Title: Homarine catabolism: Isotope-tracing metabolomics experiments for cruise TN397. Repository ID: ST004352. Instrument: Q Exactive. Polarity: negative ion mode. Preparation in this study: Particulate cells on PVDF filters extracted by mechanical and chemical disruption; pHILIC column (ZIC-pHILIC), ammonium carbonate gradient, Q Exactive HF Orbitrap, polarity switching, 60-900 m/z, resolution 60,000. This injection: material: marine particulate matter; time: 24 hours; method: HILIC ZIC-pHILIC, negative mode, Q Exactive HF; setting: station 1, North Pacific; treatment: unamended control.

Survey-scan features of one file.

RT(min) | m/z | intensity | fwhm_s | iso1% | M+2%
3.87 | 189.0891 | 5.4e4 | 8 | - | -
3.87 | 152.0823 | 4.5e4 | 6 | - | -
3.87 | 215.0097 | 4.1e4 | 5 | - | -
3.89 | 89.0134 | 2.3e5 | 45 | - | -
3.89 | 161.0827 | 1.9e5 | 6 | - | -
3.89 | 107.0370 | 1.6e5 | 129 | - | -
3.89 | 193.0728 | 5.9e4 | 9 | - | -
3.89 | 79.9562 | 4.5e4 | 8 | - | -
3.91 | 189.0778 | 2.0e5 | 54 | - | -
3.91 | 103.0390 | 1.8e5 | 30 | - | -
3.91 | 148.0621 | 1.5e5 | 16 | - | -
3.91 | 213.0892 | 1.4e5 | 8 | - | -
3.91 | 147.0304 | 8.7e4 | 7 | - | -
3.91 | 227.1054 | 8.0e4 | 66 | - | -
3.91 | 134.0463 | 7.7e4 | 7 | - | -
3.91 | 230.1048 | 6.8e4 | 15 | - | -
3.91 | 229.0844 | 5.4e4 | 18 | - | -
3.92 | 115.0391 | 1.6e5 | 53 | - | -
3.94 | 215.0927 | 8.0e4 | 6 | - | -
3.96 | 76.9689 | 4.7e5 | 10 | - | -
3.97 | 115.0755 | 2.5e5 | 88 | - | -
3.97 | 176.0825 | 6.2e4 | 29 | - | -
3.97 | 143.0705 | 5.2e4 | 8 | - | -
3.97 | 61.2216 | 4.8e4 | 18 | - | -
3.97 | 237.0894 | 4.2e4 | 17 | - | -
3.99 | 207.0661 | 9.7e4 | 30 | - | -
3.99 | 61.0042 | 8.8e4 | 15 | - | -
3.99 | 61.0430 | 5.8e4 | 17 | - | -
3.99 | 157.0115 | 4.9e4 | 8 | - | -
3.99 | 235.9537 | 4.8e4 | 9 | - | -
4.00 | 78.9178 | 6.9e4 | 51 | - | -
4.02 | 61.0270 | 8.7e4 | 15 | - | -
4.03 | 221.1547 | 6.9e4 | 34 | - | -
4.03 | 473.2830 | 4.3e4 | 8 | - | -
4.05 | 110.0713 | 5.7e4 | 21 | - | -
4.06 | 94.0036 | 8.4e4 | 25 | - | -
4.06 | 189.0890 | 5.1e4 | 11 | - | -
4.06 | 164.0653 | 4.5e4 | 7 | - | -
4.08 | 61.9982 | 1.5e5 | 115 | - | -
4.09 | 119.0354 | 9.2e4 | 42 | - | -
4.09 | 82.9598 | 5.6e4 | 32 | - | -
4.11 | 174.0667 | 1.1e5 | 10 | - | -
4.11 | 150.0301 | 7.7e4 | 13 | - | -
4.11 | 203.0935 | 7.2e4 | 51 | - | -
4.11 | 229.0845 | 6.9e4 | 15 | - | -
4.11 | 151.0506 | 6.6e4 | 14 | - | -
4.11 | 165.0408 | 5.4e4 | 14 | - | -
4.11 | 139.0616 | 5.0e4 | 15 | - | -
4.11 | 181.0514 | 4.0e4 | 9 | - | -
4.12 | 114.9353 | 3.1e5 | 102 | - | -
4.14 | 129.0184 | 3.8e5 | 54 | - | -
4.14 | 61.0270 | 1.1e5 | 14 | - | -
4.14 | 179.0570 | 6.2e4 | 29 | - | -
4.14 | 115.0139 | 4.8e4 | 5 | - | -
4.14 | 139.9373 | 4.3e4 | 17 | - | -
4.15 | 196.0626 | 6.8e4 | 27 | - | -
4.17 | 248.7663 | 9.2e4 | 10 | - | -
4.17 | 105.9824 | 7.1e4 | 17 | - | -
4.17 | 61.9695 | 6.4e4 | 6 | - | -
4.17 | 249.1778 | 5.7e4 | 7 | - | -
4.17 | 141.0660 | 5.5e4 | 12 | - | -
4.17 | 211.9121 | 4.9e4 | 6 | - | -
4.19 | 111.0077 | 6.9e4 | 31 | - | -
4.19 | 119.0480 | 4.9e4 | 21 | - | -
4.19 | 106.0968 | 4.5e4 | 10 | - | -
4.20 | 293.1765 | 6.7e4 | 136 | - | -
4.20 | 141.0007 | 6.5e4 | 28 | - | -
4.20 | 143.0705 | 4.8e4 | 12 | - | -
4.20 | 239.1130 | 4.4e4 | 107 | - | -
4.22 | 146.0545 | 8.8e4 | 25 | - | -
4.23 | 149.0826 | 7.2e4 | 23 | - | -
4.23 | 148.0702 | 5.2e4 | 15 | - | -
4.23 | 108.0445 | 5.0e4 | 30 | - | -
4.23 | 125.0459 | 4.0e4 | 7 | - | -
4.25 | 117.0197 | 1.2e5 | 12 | - | -
4.25 | 188.0575 | 1.0e5 | 57 | - | -
4.25 | 169.0513 | 8.8e4 | 13 | - | -
4.25 | 187.0734 | 6.9e4 | 35 | - | -
4.25 | 83.0433 | 6.4e4 | 38 | - | -
4.25 | 211.0736 | 6.0e4 | 30 | - | -
4.25 | 176.0574 | 5.9e4 | 7 | - | -
4.25 | 147.0557 | 5.8e4 | 13 | - | -
4.25 | 137.0711 | 5.5e4 | 19 | - | -
4.25 | 164.0572 | 4.8e4 | 6 | - | -
4.25 | 77.9685 | 4.6e4 | 15 | - | -
4.26 | 201.0891 | 6.0e4 | 82 | - | -
4.26 | 237.0896 | 5.1e4 | 6 | - | -
4.28 | 99.0553 | 5.2e4 | 15 | - | -
4.28 | 230.1048 | 4.5e4 | 16 | - | -
4.28 | 149.0541 | 4.4e4 | 17 | - | -
4.29 | 97.0397 | 3.3e5 | 22 | - | -
4.29 | 120.0194 | 1.1e5 | 15 | - | -
4.29 | 199.0735 | 9.8e4 | 14 | - | -
4.29 | 96.0444 | 6.6e4 | 28 | - | -
4.29 | 93.0277 | 6.6e4 | 20 | - | -
4.29 | 178.0617 | 5.6e4 | 25 | - | -
4.29 | 218.1048 | 4.2e4 | 7 | - | -
4.31 | 126.0664 | 6.0e4 | 15 | - | -
4.32 | 172.9574 | 1.8e5 | 41 | - | -
4.32 | 115.0058 | 4.7e4 | 28 | - | -
4.34 | 235.1214 | 1.0e5 | 240 | - | -
4.34 | 61.0430 | 5.8e4 | 8 | - | -
4.34 | 142.0501 | 4.1e4 | 7 | - | -
4.35 | 96.9590 | 3.4e5 | 8 | - | -
4.35 | 219.0510 | 7.9e4 | 24 | - | -
4.35 | 117.0911 | 4.3e4 | 7 | - | -
4.37 | 154.9467 | 8.5e4 | 11 | - | -
4.38 | 199.1702 | 4.1e4 | 6 | - | -
4.40 | 91.0390 | 5.2e4 | 13 | - | -
4.41 | 117.0196 | 9.0e4 | 11 | - | -
4.41 | 143.0352 | 7.7e4 | 34 | - | -
4.43 | 113.0234 | 4.2e4 | 6 | - | -
4.44 | 95.9791 | 3.9e5 | 66 | - | -
4.44 | 61.0104 | 6.2e4 | 23 | - | -
4.44 | 339.9048 | 5.3e4 | 13 | - | -
4.46 | 122.0350 | 4.6e5 | 10 | - | -
4.46 | 151.0618 | 1.5e5 | 41 | - | -
4.46 | 84.0273 | 1.0e5 | 28 | - | -
4.46 | 176.0825 | 8.2e4 | 9 | - | -
4.46 | 151.0506 | 6.3e4 | 6 | - | -
4.46 | 230.1047 | 5.8e4 | 15 | - | -
4.46 | 176.0937 | 5.8e4 | 6 | - | -
4.46 | 131.0435 | 5.4e4 | 9 | - | -
4.46 | 165.0408 | 5.3e4 | 9 | - | -
4.46 | 97.0032 | 4.2e4 | 22 | - | -
4.47 | 196.0624 | 5.8e4 | 9 | - | -
4.47 | 109.9409 | 4.9e4 | 45 | - | -
4.47 | 189.0890 | 4.8e4 | 10 | - | -
4.47 | 129.0297 | 4.1e4 | 15 | - | -
4.50 | 316.7395 | 8.5e4 | 9 | - | -
4.50 | 169.0514 | 7.8e4 | 7 | - | -
4.54 | 205.0721 | 6.1e4 | 89 | - | -
4.54 | 61.0430 | 5.4e4 | 6 | - | -
4.55 | 213.0736 | 7.3e4 | 10 | - | -
4.57 | 61.0060 | 9.9e4 | 11 | - | -
4.58 | 61.9615 | 2.9e5 | 5 | - | -
4.58 | 62.0131 | 1.4e5 | 5 | - | -
4.58 | 62.0124 | 1.3e5 | 8 | - | -
4.58 | 61.9780 | 1.2e5 | 14 | - | -
4.58 | 248.7670 | 9.5e4 | 4 | - | -
4.58 | 171.1385 | 6.4e4 | 18 | - | -
4.60 | 114.0551 | 4.3e4 | 14 | - | -
4.61 | 209.9489 | 3.0e5 | 14 | - | -
4.61 | 61.0271 | 8.9e4 | 14 | - | -
4.63 | 62.9842 | 2.4e5 | 14 | - | -
4.63 | 141.0007 | 7.3e4 | 9 | - | -
4.63 | 61.2216 | 4.8e4 | 8 | - | -
4.64 | 273.0768 | 1.2e5 | 20 | - | -
4.64 | 140.0457 | 1.1e5 | 10 | - | -
4.64 | 117.0196 | 1.0e5 | 15 | - | -
4.64 | 115.0059 | 4.3e4 | 7 | - | -
4.66 | 61.0043 | 1.3e5 | 17 | - | -
4.66 | 199.1702 | 5.2e4 | 9 | - | -
4.66 | 211.9463 | 4.8e4 | 8 | - | -
4.66 | 101.0345 | 4.4e4 | 13 | - | -
4.69 | 146.9652 | 2.4e5 | 21 | - | -
4.69 | 61.0358 | 1.3e5 | 7 | - | -
4.69 | 235.0825 | 7.3e4 | 53 | - | -
4.70 | 235.9537 | 1.1e5 | 16 | - | -
4.70 | 214.0806 | 7.0e4 | 29 | - | -
4.70 | 61.0094 | 6.9e4 | 22 | - | -
4.72 | 117.0448 | 7.6e4 | 25 | - | -
4.72 | 174.0668 | 7.5e4 | 10 | - | -
4.72 | 125.0711 | 4.7e4 | 8 | - | -
4.78 | 76.9869 | 4.3e5 | 7 | - | -
4.78 | 122.0350 | 3.8e5 | 21 | - | -
4.78 | 116.0343 | 5.1e4 | 7 | - | -
4.78 | 82.9599 | 4.9e4 | 22 | - | -
4.80 | 227.0987 | 5.3e4 | 11 | - | -
4.81 | 126.0300 | 4.7e4 | 7 | - | -
4.81 | 238.1280 | 4.3e4 | 8 | - | -
4.83 | 61.0270 | 9.3e4 | 7 | - | -
4.86 | 222.9701 | 8.3e4 | 25 | - | -
4.89 | 176.0574 | 4.8e4 | 5 | - | -
4.89 | 137.0711 | 4.4e4 | 8 | - | -
4.90 | 61.0266 | 7.3e4 | 6 | - | -
4.92 | 61.0366 | 7.5e4 | 18 | - | -
4.93 | 221.1547 | 5.6e4 | 16 | - | -
4.95 | 71.0127 | 1.6e5 | 57 | - | -
4.95 | 219.0510 | 7.2e4 | 28 | - | -
4.95 | 339.9045 | 4.9e4 | 17 | - | -
4.95 | 129.0549 | 4.7e4 | 19 | - | -
4.95 | 115.0058 | 4.2e4 | 17 | - | -
4.97 | 112.0394 | 6.7e4 | 48 | - | -
4.97 | 99.0077 | 6.1e4 | 17 | - | -
4.97 | 248.7667 | 5.6e4 | 6 | - | -
4.97 | 123.9011 | 5.3e4 | 24 | - | -
4.97 | 176.0937 | 4.5e4 | 15 | - | -
4.98 | 107.0240 | 3.8e5 | 15 | - | -
4.98 | 162.0667 | 3.5e5 | 15 | - | -
4.98 | 186.0781 | 3.4e5 | 18 | - | -
4.98 | 149.0461 | 3.0e5 | 8 | - | -
4.98 | 116.0244 | 3.0e5 | 18 | - | -
4.98 | 172.0623 | 3.0e5 | 18 | - | -
4.98 | 162.0778 | 2.1e5 | 32 | - | -
4.98 | 119.0241 | 2.1e5 | 4 | - | -
4.98 | 117.0198 | 1.9e5 | 5 | - | -
4.98 | 161.0826 | 1.9e5 | 20 | - | -
4.98 | 160.0510 | 1.8e5 | 11 | - | -
4.98 | 160.0622 | 1.8e5 | 11 | - | -
4.98 | 133.0591 | 1.7e5 | 7 | - | -
4.98 | 200.0939 | 1.5e5 | 12 | - | -
4.98 | 135.0303 | 1.3e5 | 6 | - | -
4.98 | 183.0672 | 1.3e5 | 13 | - | -
4.98 | 122.0714 | 1.2e5 | 4 | - | -
4.98 | 93.0448 | 1.2e5 | 11 | - | -
4.98 | 154.0866 | 1.1e5 | 98 | - | -
4.98 | 188.0575 | 1.0e5 | 6 | - | -
4.98 | 117.0448 | 9.2e4 | 14 | - | -
4.98 | 150.0301 | 8.4e4 | 11 | - | -
4.98 | 169.0514 | 8.1e4 | 14 | - | -
4.98 | 228.0890 | 7.7e4 | 17 | - | -
4.98 | 154.0615 | 7.4e4 | 14 | - | -
4.98 | 170.0466 | 7.3e4 | 14 | - | -
4.98 | 178.0616 | 7.3e4 | 12 | - | -
4.98 | 143.0354 | 6.8e4 | 18 | - | -
4.98 | 252.1004 | 6.2e4 | 9 | - | -
4.98 | 107.0605 | 5.7e4 | 12 | - | -
4.98 | 111.0078 | 5.6e4 | 17 | - | -
4.98 | 97.0033 | 5.4e4 | 18 | - | -
4.98 | 193.0728 | 5.3e4 | 25 | - | -
4.98 | 139.0617 | 5.1e4 | 11 | - | -
4.98 | 119.0480 | 4.9e4 | 7 | - | -
4.98 | 97.0509 | 4.9e4 | 10 | - | -
4.98 | 158.0353 | 4.6e4 | 10 | - | -
4.98 | 187.0982 | 4.5e4 | 10 | - | -
4.98 | 214.1096 | 4.2e4 | 6 | - | -
4.98 | 114.0551 | 4.0e4 | 7 | - | -
4.98 | 132.0194 | 4.0e4 | 7 | - | -
5.00 | 61.0175 | 4.0e5 | 7 | - | -
5.00 | 69.0082 | 3.0e5 | 13 | - | -
5.00 | 84.0192 | 2.1e5 | 5 | - | -
5.00 | 104.0244 | 1.4e5 | 11 | - | -
5.00 | 187.0734 | 7.5e4 | 16 | - | -
5.00 | 201.0891 | 5.4e4 | 24 | - | -
5.00 | 90.9702 | 5.4e4 | 17 | - | -
5.00 | 116.0343 | 5.0e4 | 7 | - | -
5.01 | 68.0243 | 7.1e4 | 49 | - | -
5.01 | 109.9410 | 7.0e4 | 22 | - | -
5.01 | 189.0891 | 6.8e4 | 27 | - | -
5.01 | 131.0435 | 6.0e4 | 25 | - | -
5.01 | 237.0896 | 5.7e4 | 12 | - | -
5.01 | 125.0710 | 5.5e4 | 12 | - | -
5.01 | 105.9826 | 5.4e4 | 6 | - | -
5.01 | 78.9657 | 5.2e4 | 26 | - | -
5.01 | 110.0713 | 5.2e4 | 16 | - | -
5.01 | 182.0469 | 4.4e4 | 17 | - | -
5.01 | 164.0653 | 4.3e4 | 4 | - | -
5.01 | 149.0541 | 4.3e4 | 8 | - | -
5.01 | 164.0572 | 4.1e4 | 6 | - | -
5.03 | 128.0345 | 7.6e4 | 26 | - | -
5.03 | 61.0098 | 7.3e4 | 22 | - | -
5.04 | 134.0463 | 3.3e5 | 12 | - | -
5.04 | 256.2366 | 1.5e5 | 184 | - | -
5.04 | 61.0038 | 1.0e5 | 39 | - | -
5.04 | 61.0270 | 9.9e4 | 22 | - | -
5.04 | 211.0736 | 8.0e4 | 18 | - | -
5.04 | 121.0591 | 7.4e4 | 28 | - | -
5.04 | 229.0844 | 7.3e4 | 12 | - | -
5.04 | 176.0825 | 6.5e4 | 33 | - | -
5.04 | 227.1048 | 6.4e4 | 24 | - | -
5.04 | 158.0547 | 5.4e4 | 10 | - | -
5.04 | 137.0541 | 4.1e4 | 8 | - | -
5.06 | 249.9704 | 2.0e5 | 306 | - | -
5.07 | 61.0047 | 9.3e4 | 19 | - | -
5.07 | 218.1048 | 5.4e4 | 20 | - | -
5.07 | 222.9700 | 5.3e4 | 36 | - | -
5.07 | 243.1002 | 5.2e4 | 19 | - | -
5.07 | 239.1129 | 4.4e4 | 45 | - | -
5.09 | 93.0196 | 4.6e4 | 10 | - | -
5.09 | 61.2216 | 4.4e4 | 7 | - | -
5.10 | 79.9562 | 4.6e4 | 15 | - | -
5.12 | 122.0350 | 3.6e5 | 6 | - | -
5.12 | 103.0291 | 4.6e4 | 13 | - | -
5.12 | 119.0435 | 4.1e4 | 6 | - | -
5.14 | 199.1701 | 4.7e4 | 22 | - | -
5.14 | 151.0505 | 4.3e4 | 8 | - | -
5.15 | 123.0303 | 6.0e4 | 16 | - | -
5.17 | 134.0463 | 3.2e5 | 13 | - | -
5.17 | 172.1214 | 4.6e4 | 11 | - | -
5.17 | 113.0234 | 4.4e4 | 7 | - | -
5.18 | 164.0711 | 1.2e5 | 18 | - | -
5.18 | 126.9041 | 4.1e4 | 12 | - | -
5.20 | 80.0243 | 7.3e4 | 34 | - | -
5.20 | 238.1279 | 6.3e4 | 24 | - | -
5.20 | 151.0700 | 4.3e4 | 10 | - | -
5.23 | 215.0740 | 9.1e4 | 21 | - | -
5.23 | 61.0269 | 9.1e4 | 21 | - | -
5.23 | 206.0465 | 4.4e4 | 6 | - | -
5.24 | 108.0324 | 4.0e4 | 11 | - | -
5.29 | 108.0193 | 3.5e5 | 6 | - | -
5.29 | 65.9974 | 3.2e5 | 32 | - | -
5.29 | 74.0236 | 2.3e5 | 45 | - | -
5.29 | 123.0667 | 2.0e5 | 11 | - | -
5.29 | 79.0290 | 1.2e5 | 13 | - | -
5.29 | 151.0617 | 1.2e5 | 10 | - | -
5.29 | 115.0139 | 6.6e4 | 7 | - | -
5.29 | 172.0704 | 4.7e4 | 11 | - | -
5.30 | 135.0555 | 1.6e5 | 25 | - | -
5.30 | 152.0458 | 1.5e5 | 16 | - | -
5.30 | 174.0780 | 1.5e5 | 37 | - | -
5.30 | 112.0506 | 1.5e5 | 9 | - | -
5.30 | 139.0504 | 1.3e5 | 7 | - | -
5.30 | 110.0431 | 1.2e5 | 47 | - | -
5.30 | 174.0667 | 1.0e5 | 41 | - | -
5.30 | 94.0036 | 9.2e4 | 12 | - | -
5.30 | 101.0346 | 6.9e4 | 83 | - | -
5.30 | 154.0615 | 6.8e4 | 10 | - | -
5.30 | 112.0142 | 6.7e4 | 64 | - | -
5.30 | 134.0545 | 5.9e4 | 6 | - | -
5.30 | 103.0291 | 5.7e4 | 8 | - | -
5.30 | 223.0737 | 4.3e4 | 15 | - | -
5.30 | 218.1048 | 4.2e4 | 9 | - | -
5.32 | 93.0003 | 1.9e5 | 16 | - | -
5.35 | 137.9397 | 2.9e5 | 220 | - | -
5.35 | 185.0463 | 4.7e4 | 11 | - | -
5.36 | 134.0463 | 2.1e5 | 7 | - | -
5.36 | 84.0273 | 1.2e5 | 14 | - | -
5.36 | 203.0935 | 1.2e5 | 7 | - | -
5.36 | 122.0544 | 8.4e4 | 11 | - | -
5.36 | 201.0891 | 7.6e4 | 37 | - | -
5.36 | 96.0193 | 7.6e4 | 66 | - | -
5.36 | 176.0572 | 7.2e4 | 18 | - | -
5.36 | 99.0554 | 6.6e4 | 21 | - | -
5.36 | 147.0556 | 6.0e4 | 8 | - | -
5.36 | 132.0194 | 5.5e4 | 21 | - | -
5.36 | 178.0729 | 4.5e4 | 6 | - | -
5.38 | 235.9537 | 7.5e4 | 32 | - | -
5.38 | 473.2835 | 4.1e4 | 7 | - | -
5.39 | 61.0174 | 4.4e5 | 5 | - | -
5.39 | 82.9598 | 5.4e4 | 16 | - | -
5.39 | 248.7663 | 5.3e4 | 7 | - | -
5.42 | 91.0389 | 5.8e4 | 39 | - | -
5.44 | 227.1052 | 6.6e4 | 18 | - | -
5.46 | 138.0301 | 1.3e5 | 19 | - | -
5.46 | 125.0711 | 7.0e4 | 42 | - | -
5.46 | 85.0032 | 6.9e4 | 23 | - | -
5.46 | 191.0571 | 6.7e4 | 32 | - | -
5.46 | 77.9685 | 5.9e4 | 49 | - | -
5.47 | 110.0349 | 4.3e5 | 4 | - | -
5.49 | 150.0666 | 4.6e5 | 37 | - | -
5.49 | 175.0620 | 3.4e5 | 29 | - | -
5.49 | 177.0777 | 3.4e5 | 5 | - | -
5.49 | 144.0559 | 3.0e5 | 48 | - | -
5.49 | 198.0783 | 2.2e5 | 33 | - | -
5.49 | 160.0622 | 2.0e5 | 6 | - | -
5.49 | 187.0621 | 2.0e5 | 9 | - | -
5.49 | 202.0734 | 1.9e5 | 5 | - | -
5.49 | 148.0621 | 1.8e5 | 27 | - | -
5.49 | 108.0387 | 1.7e5 | 8 | - | -
5.49 | 216.0891 | 1.7e5 | 9 | - | -
5.49 | 179.0570 | 1.5e5 | 7 | - | -
5.49 | 173.0458 | 1.4e5 | 26 | - | -
5.49 | 184.0625 | 1.4e5 | 14 | - | -
5.49 | 117.0198 | 1.3e5 | 6 | - | -
5.49 | 210.0784 | 1.2e5 | 23 | - | -
5.49 | 156.0560 | 1.2e5 | 11 | - | -
5.49 | 123.0190 | 1.1e5 | 26 | - | -
5.49 | 199.0735 | 1.1e5 | 9 | - | -
5.49 | 119.0354 | 1.1e5 | 8 | - | -
5.49 | 146.0464 | 1.1e5 | 21 | - | -
5.49 | 158.0716 | 1.0e5 | 9 | - | -
5.49 | 154.0615 | 1.0e5 | 22 | - | -
5.49 | 119.0479 | 1.0e5 | 8 | - | -
5.49 | 204.0888 | 9.9e4 | 13 | - | -
5.49 | 61.0106 | 9.7e4 | 11 | - | -
5.49 | 115.0503 | 9.7e4 | 20 | - | -
5.49 | 178.0617 | 9.5e4 | 15 | - | -
5.49 | 110.0713 | 9.5e4 | 11 | - | -
5.49 | 239.1061 | 9.0e4 | 11 | - | -
5.49 | 176.0825 | 8.6e4 | 37 | - | -
5.49 | 243.1001 | 8.5e4 | 30 | - | -
5.49 | 110.0237 | 8.1e4 | 26 | - | -
5.49 | 242.1045 | 7.9e4 | 13 | - | -
5.49 | 151.0506 | 7.5e4 | 9 | - | -
5.49 | 126.0300 | 7.3e4 | 27 | - | -
5.49 | 293.1766 | 7.2e4 | 73 | - | -
5.49 | 193.0728 | 7.1e4 | 15 | - | -
5.49 | 149.0542 | 6.8e4 | 8 | - | -
5.49 | 93.0194 | 6.7e4 | 17 | - | -
5.49 | 217.0843 | 6.0e4 | 7 | - | -
5.49 | 218.1048 | 6.0e4 | 17 | - | -
5.49 | 149.0347 | 5.6e4 | 5 | - | -
5.49 | 189.0890 | 5.5e4 | 12 | - | -
5.49 | 207.0884 | 4.9e4 | 11 | - | -
5.49 | 192.0888 | 4.7e4 | 5 | - | -
5.50 | 93.0083 | 4.6e5 | 10 | - | -
5.50 | 89.0134 | 3.2e5 | 15 | - | -
5.50 | 134.0715 | 2.9e5 | 27 | - | -
5.50 | 119.0605 | 1.9e5 | 18 | - | -
5.50 | 225.0893 | 1.5e5 | 14 | - | -
5.50 | 165.0776 | 1.3e5 | 35 | - | -
5.50 | 188.0936 | 1.1e5 | 21 | - | -
5.50 | 155.0356 | 1.0e5 | 17 | - | -
5.50 | 230.1048 | 7.5e4 | 32 | - | -
5.50 | 239.1401 | 7.1e4 | 163 | - | -
5.50 | 200.0574 | 7.0e4 | 16 | - | -
5.50 | 141.0007 | 6.5e4 | 12 | - | -
5.50 | 159.0302 | 6.4e4 | 8 | - | -
5.50 | 137.0541 | 4.2e4 | 8 | - | -
